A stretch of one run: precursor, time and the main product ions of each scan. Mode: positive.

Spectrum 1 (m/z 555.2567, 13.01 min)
- Large: 123.0374, 552.6189, 181.0760, 209.0717, 137.0517, 295.1405, 223.0873, 237.1006, 193.0770, 235.1231, 553.2716, 295.1028, 195.0925, 197.0703, 555.2555, 251.1157, 311.1364, 267.1119, 309.1557, 255.1108, 323.1346, 183.0556

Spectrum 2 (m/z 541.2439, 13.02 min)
- Large: 123.0373, 181.0762, 195.0925, 237.1026, 295.1414, 209.0717, 295.1083, 539.2619, 137.0524, 223.0882, 251.1168, 293.1237, 253.1315, 197.0721, 179.0618, 235.1222, 279.1092, 283.1043, 255.1113, 211.0858, 253.0974, 193.0756

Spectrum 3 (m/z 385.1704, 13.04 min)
- Large: 255.1108, 123.0375, 183.0553, 181.0786, 121.0584, 137.0518, 197.0721, 237.1030, 125.0153, 209.0720, 253.0965, 223.0882, 195.0934, 383.1934, 225.0638, 251.1210, 193.0771, 165.0456, 179.0621, 138.0613, 95.0439, 179.1000

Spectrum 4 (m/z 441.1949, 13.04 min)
- Large: 123.0379, 255.1125, 237.1013, 181.0773, 193.0770, 195.0933, 251.1175, 179.0609, 235.1234, 439.2136, 179.0977, 183.0582, 209.0709, 267.1091, 197.0736, 295.1437, 177.0833, 137.0543, 237.1372, 223.0871, 121.0587, 253.0947

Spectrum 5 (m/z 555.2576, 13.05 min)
- Large: 123.0370, 181.0762, 552.6191, 237.1025, 195.0924, 255.1112, 209.0720, 267.1117, 193.0782, 295.1429, 197.0713, 553.2747, 235.1231, 311.1365, 223.0854, 253.0955, 137.0528, 183.0549, 221.1086, 325.1531, 313.1510, 309.1558

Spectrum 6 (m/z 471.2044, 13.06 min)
- Large: 123.0379, 209.0710, 181.0775, 223.0853, 137.0532, 197.0714, 267.1125, 255.1125, 193.0762, 469.2234, 239.0817, 237.1015, 183.0575, 281.1272, 124.0830, 179.0987, 179.0618, 283.1061, 195.0952, 165.0469, 123.0759, 471.2058

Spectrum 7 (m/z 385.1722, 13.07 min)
- Large: 255.1124, 123.0378, 183.0570, 181.0768, 179.0631, 237.1023, 121.0581, 197.0712, 195.0929, 139.0699, 223.0877, 125.0176, 137.0540, 209.0713, 165.0481, 385.1716, 383.1924, 179.0980, 177.0858, 311.1375, 95.0462, 295.1447

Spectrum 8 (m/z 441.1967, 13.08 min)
- Large: 123.0378, 237.1026, 197.0729, 181.0782, 439.2191, 209.0727, 223.0881, 183.0572, 179.0629, 255.1122, 235.1246, 195.0937, 193.0779, 137.0529, 177.0842, 165.0464, 441.1962, 251.1168, 311.1379, 295.1389, 267.1121, 179.0987

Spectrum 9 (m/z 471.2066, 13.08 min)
- Large: 123.0378, 209.0715, 181.0772, 267.1115, 223.0872, 255.1132, 193.0773, 237.1007, 211.0870, 469.2255, 207.0931, 323.1382, 197.0748, 183.0575, 281.1281, 471.2034, 283.1084, 221.1067, 325.1505, 195.0924, 337.1536, 251.1174

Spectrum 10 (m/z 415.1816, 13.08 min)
- Large: 209.0734, 123.0377, 255.1131, 223.0867, 183.0570, 267.1135, 413.1989, 181.0779, 195.0944, 137.0529, 415.1837, 193.0783, 225.0657, 283.1102, 197.0732, 137.0912, 251.0791, 153.0861, 125.0165, 121.0587, 281.1274, 123.0748

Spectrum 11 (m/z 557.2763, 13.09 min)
- Large: 123.0384, 181.0782, 223.0882, 197.0729, 195.0931, 237.1038, 295.1433, 255.1123, 137.0540, 311.1378, 251.1186, 555.2636, 209.0726, 267.1139, 557.2770, 183.0572, 555.2933, 329.1501, 235.1248, 179.0636, 293.1649, 193.0786

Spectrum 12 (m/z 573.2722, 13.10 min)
- Large: 123.0387, 181.0783, 329.1481, 255.1144, 197.0729, 195.0940, 137.0540, 311.1398, 253.0980, 237.1029, 209.0739, 269.1273, 571.2861, 183.0569, 313.1551, 295.1441, 223.0885, 211.0884, 267.1116, 573.2750, 179.1001, 253.1345

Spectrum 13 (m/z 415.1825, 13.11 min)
- Large: 209.0733, 123.0393, 255.1126, 223.0897, 197.0715, 183.0569, 181.0773, 195.0916, 267.1127, 137.0531, 213.1035, 415.1822, 139.0701, 193.0774, 283.1078, 413.1678, 237.1036, 413.1996, 179.1032, 207.0926, 211.0868, 125.0175

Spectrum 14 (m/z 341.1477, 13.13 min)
- Large: 209.0723, 183.0570, 123.0379, 341.1478, 181.0783, 121.0586, 139.0709, 211.0868, 255.1149, 193.0788, 138.0626, 111.0769, 177.0832, 339.1370, 165.0484, 195.0936, 123.0757
- Small: 339.1663, 191.0626, 197.0740, 115.0721, 125.0565

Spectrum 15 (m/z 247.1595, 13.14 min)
- Large: 124.0835, 148.0831, 165.1098
- Small: 107.0579, 125.0867, 83.0575

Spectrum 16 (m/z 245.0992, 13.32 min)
- Large: 124.0863, 157.0163, 139.0063, 172.9891, 148.0879, 245.0989, 175.0281, 226.8951, 84.9592, 123.0819, 131.9735, 143.8602, 190.9972, 190.8734, 149.0114, 159.9692, 115.9792, 72.9372, 180.8869, 165.1163, 172.8576
- Small: 208.8844

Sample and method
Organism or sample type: Homo sapiens
Instrument: maXis
Preparation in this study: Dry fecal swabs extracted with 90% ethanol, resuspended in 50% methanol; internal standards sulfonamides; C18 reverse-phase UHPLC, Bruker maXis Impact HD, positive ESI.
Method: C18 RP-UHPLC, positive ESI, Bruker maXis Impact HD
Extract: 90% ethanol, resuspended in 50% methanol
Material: feces (swab extract)
Project: feeding study
Keywords: human, fecal, swab wash test
